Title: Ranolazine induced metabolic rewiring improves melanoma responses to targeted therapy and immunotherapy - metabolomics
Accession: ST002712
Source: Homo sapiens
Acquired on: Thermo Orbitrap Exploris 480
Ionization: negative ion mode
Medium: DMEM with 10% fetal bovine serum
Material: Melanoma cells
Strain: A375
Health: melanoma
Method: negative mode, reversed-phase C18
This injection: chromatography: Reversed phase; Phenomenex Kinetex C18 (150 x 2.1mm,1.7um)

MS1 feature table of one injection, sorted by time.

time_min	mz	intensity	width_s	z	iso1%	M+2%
1.92	97.030	5.9e4	6	-	-	-
1.92	379.197	5.2e4	4	-	-	-
1.92	106.041	6.8e5	1	-	-	-
1.92	619.289	6.2e5	1	1	35	-
1.92	161.100	2.6e5	8	-	-	-
1.92	310.164	2.5e5	1	-	-	-
1.92	373.150	2.1e5	5	-	-	-
1.92	361.187	1.5e5	9	-	-	-
1.92	319.176	1.1e5	3	-	-	-
1.92	595.289	8.1e4	1	-	-	-
1.92	284.107	7.0e4	8	-	-	-
1.92	346.049	6.5e4	8	-	-	-
1.92	223.028	5.2e4	1	-	-	-
1.92	375.239	5.1e4	3	-	-	-
1.92	349.142	4.9e4	2	-	-	-
1.93	277.184	1.7e5	3	-	-	-
1.93	459.224	1.1e5	6	-	-	-
1.93	345.192	1.0e5	6	-	-	-
1.93	238.098	8.9e4	6	-	-	-
1.93	374.190	6.5e4	4	-	-	-
1.93	257.176	5.9e4	7	-	-	-
1.93	359.066	4.0e5	8	-	-	-
1.93	144.045	3.3e5	3	-	-	-
1.93	239.092	2.8e5	2	-	-	-
1.93	347.171	1.8e5	11	-	-	-
1.93	359.135	1.6e5	2	-	-	-
1.93	573.292	1.1e5	2	-	-	-
1.93	225.150	1.0e5	3	-	-	-
1.93	355.195	9.9e4	3	-	-	-
1.93	155.002	9.1e4	63	-	-	-
1.93	382.131	8.1e4	2	-	-	-
1.93	205.107	7.6e4	9	-	-	-
1.93	313.115	7.4e4	8	-	-	-
1.93	429.250	7.1e4	1	-	-	-
1.93	325.129	6.4e4	8	-	-	-
1.93	385.150	6.2e4	6	-	-	-
1.93	503.250	5.3e4	3	-	-	-
1.94	283.104	6.5e5	10	-	-	-
1.94	359.171	5.0e5	7	1	19	-
1.94	333.135	4.4e5	1	-	-	-
1.94	222.121	3.5e5	9	-	-	-
1.94	417.213	3.0e5	5	-	-	-
1.94	365.140	3.0e5	2	-	-	-
1.94	182.989	2.8e5	6	-	-	-
1.94	350.125	2.3e5	1	-	-	-
1.94	445.208	1.5e5	4	-	-	-
1.94	431.192	1.4e5	6	-	-	-
1.94	285.207	1.4e5	1	-	-	-
1.94	208.105	1.3e5	9	-	-	-
1.94	347.151	1.2e5	1	-	-	-
1.94	392.977	1.1e5	2	-	-	-
1.94	433.128	1.1e5	1	-	-	-
1.94	359.207	1.0e5	8	-	-	-
1.94	311.150	9.7e4	9	-	-	-
1.94	461.239	8.6e4	5	-	-	-
1.94	405.213	8.0e4	12	-	-	-
1.94	267.160	7.3e4	3	-	-	-
1.94	295.155	7.3e4	2	-	-	-
1.94	213.113	7.1e4	3	-	-	-
1.94	193.087	6.9e4	3	-	-	-
1.94	413.218	6.7e4	6	-	-	-
1.94	251.113	6.5e4	6	-	-	-
1.94	475.218	6.2e4	8	-	-	-
1.94	431.338	5.9e4	5	-	-	-
1.94	304.036	5.5e4	4	-	-	-
1.94	415.161	5.5e4	5	-	-	-
1.94	111.009	5.0e4	3	-	-	-
1.94	351.217	5.5e5	1	1	28	-
1.94	241.145	4.6e5	4	1	15	-
1.94	403.197	3.9e5	3	1	17	-
1.94	201.150	3.2e5	2	-	-	-
1.94	357.192	3.2e5	2	-	-	-
1.94	404.310	8.3e4	5	-	-	-
1.94	377.145	7.6e4	4	-	-	-
1.94	397.187	6.8e4	5	-	-	-
1.94	353.161	6.7e4	8	-	-	-
1.95	321.174	2.5e5	2	-	-	-
1.95	317.197	1.6e5	2	-	-	-
1.95	275.114	1.4e5	3	-	-	-
1.95	197.118	1.4e5	4	-	-	-
1.95	461.203	1.4e5	6	-	-	-
1.95	199.170	1.1e5	12	-	-	-
1.95	479.301	1.0e5	2	-	-	-
1.95	369.192	7.3e4	8	-	-	-
1.95	449.129	6.9e4	5	-	-	-
1.95	129.092	2.8e5	7	-	-	-
1.95	555.273	2.0e5	1	-	-	-
1.95	119.947	1.1e5	6	-	-	-
1.95	419.229	1.1e5	4	-	-	-
1.95	275.169	7.2e4	2	-	-	-
1.95	420.187	6.4e4	2	-	-	-
1.95	496.268	6.0e4	2	-	-	-
1.95	151.040	5.8e4	12	-	-	-
1.96	571.289	1.9e5	2	-	-	-
1.96	249.150	1.0e5	1	-	-	-
1.96	301.202	6.4e4	5	-	-	-
1.96	241.181	6.2e4	10	-	-	-
1.96	477.177	4.4e5	2	1	28	-
1.96	491.192	4.2e5	1	1	20	-
1.96	447.143	2.1e5	2	-	-	-
1.96	399.166	9.9e4	6	-	-	-
1.96	411.094	8.0e4	1	-	-	-
1.96	263.129	7.4e4	1	-	-	-
1.97	279.164	6.3e5	2	1	15	-
1.97	138.020	2.6e5	3	-	-	-
1.97	587.308	2.2e5	2	-	-	-
1.97	396.146	2.1e5	2	1	27	-
1.97	169.087	2.0e5	5	-	-	-
1.97	331.176	1.9e5	6	-	-	-
1.97	323.169	1.8e5	2	-	-	-
1.97	291.200	1.6e5	2	-	-	-
1.97	369.127	1.4e5	2	-	-	-
1.97	333.192	1.4e5	4	-	-	-
1.97	159.939	1.2e5	5	-	-	-
1.97	347.208	9.1e4	3	-	-	-
1.97	279.124	8.3e4	4	-	-	-
1.97	515.131	7.2e4	2	-	-	-
1.97	487.255	6.4e4	5	-	-	-
1.97	77.792	6.3e4	1	-	-	-
1.97	129.019	5.8e4	2	-	-	-
1.97	184.916	5.3e4	3	-	-	-
1.97	597.305	4.3e5	2	1	37	-
1.97	410.237	1.4e5	1	-	-	-
1.97	434.237	1.1e5	1	-	-	-
1.97	399.202	9.8e4	5	-	-	-
1.97	156.067	8.7e4	2	-	-	-
1.97	376.169	7.4e4	2	-	-	-
1.97	305.033	1.8e5	8	-	-	-
1.97	401.218	1.7e5	3	-	-	-
1.97	201.906	1.7e5	4	-	-	-
1.97	419.283	9.4e4	7	-	-	-
1.97	209.155	8.3e4	1	-	-	-
1.97	451.087	7.7e4	2	-	-	-
1.97	433.245	7.5e4	2	-	-	-
1.97	386.237	7.5e4	2	-	-	-
1.98	253.145	3.6e5	2	-	-	-
1.98	401.182	2.6e5	3	-	-	-
1.98	341.174	2.4e5	3	-	-	-
1.98	415.197	2.2e5	7	-	-	-
1.98	271.155	2.1e5	2	-	-	-
1.98	150.002	1.9e5	3	-	-	-
1.98	433.208	1.7e5	2	-	-	-
1.98	522.284	1.5e5	2	-	-	-
1.98	273.075	9.3e4	8	-	-	-
1.98	411.234	9.2e4	3	-	-	-
1.98	463.255	6.2e4	2	-	-	-
1.98	255.197	5.7e4	2	-	-	-
1.98	385.205	5.6e4	7	-	-	-
1.98	186.114	5.4e4	3	-	-	-
1.98	375.309	5.2e4	1	-	-	-
1.98	419.192	2.6e5	2	-	-	-
1.98	109.041	2.2e5	2	-	-	-
1.98	284.268	1.8e5	8	-	-	-
1.98	371.171	1.7e5	8	-	-	-
1.98	211.134	1.5e5	4	-	-	-
1.98	305.216	1.4e5	2	-	-	-
1.98	337.184	1.4e5	2	-	-	-
1.98	329.288	8.7e4	4	-	-	-
1.98	529.147	8.2e4	1	-	-	-
1.98	391.234	7.9e4	7	-	-	-
1.98	323.150	7.3e4	4	-	-	-
1.98	521.259	5.9e4	3	-	-	-
1.99	160.936	4.1e5	7	-	-	-
1.99	365.265	3.3e5	4	-	-	-
1.99	335.190	2.9e5	1	-	-	-
1.99	410.162	2.5e5	2	-	-	-
1.99	134.895	2.4e5	1	-	-	-
1.99	461.159	2.2e5	2	-	-	-
1.99	383.143	1.7e5	1	-	-	-
1.99	465.102	1.1e5	1	-	-	-
1.99	435.278	9.6e4	6	-	-	-
1.99	270.208	8.9e4	2	-	-	-
1.99	413.182	8.4e4	5	-	-	-
1.99	81.296	7.3e4	1	-	-	-
1.99	471.224	7.2e4	4	-	-	-
1.99	281.249	6.9e4	6	-	-	-
1.99	483.273	6.4e4	2	-	-	-
1.99	355.231	6.1e4	5	-	-	-
1.99	245.139	5.6e4	2	-	-	-
1.99	421.226	4.0e5	2	-	-	-
1.99	389.182	2.9e5	3	1	22	-
1.99	377.290	2.9e5	5	1	25	-
1.99	389.292	2.6e5	6	-	-	-
1.99	366.222	2.3e5	2	-	-	-
1.99	419.135	2.3e5	2	-	-	-
1.99	641.370	1.2e5	3	-	-	-
1.99	227.202	1.1e5	10	-	-	-
1.99	361.167	1.1e5	1	-	-	-
1.99	447.224	1.1e5	5	-	-	-
1.99	227.165	1.0e5	5	-	-	-
1.99	343.171	1.0e5	2	-	-	-
1.99	392.309	9.4e4	2	-	-	-
1.99	297.171	8.8e4	5	-	-	-
1.99	849.550	8.8e4	1	-	-	-
1.99	343.071	7.8e4	6	-	-	-
1.99	373.223	7.6e4	9	-	-	-
1.99	497.168	5.4e4	2	-	-	-
1.99	392.292	5.0e4	2	-	-	-
2.00	601.324	5.6e5	2	-	-	-
2.00	255.160	2.2e5	2	-	-	-
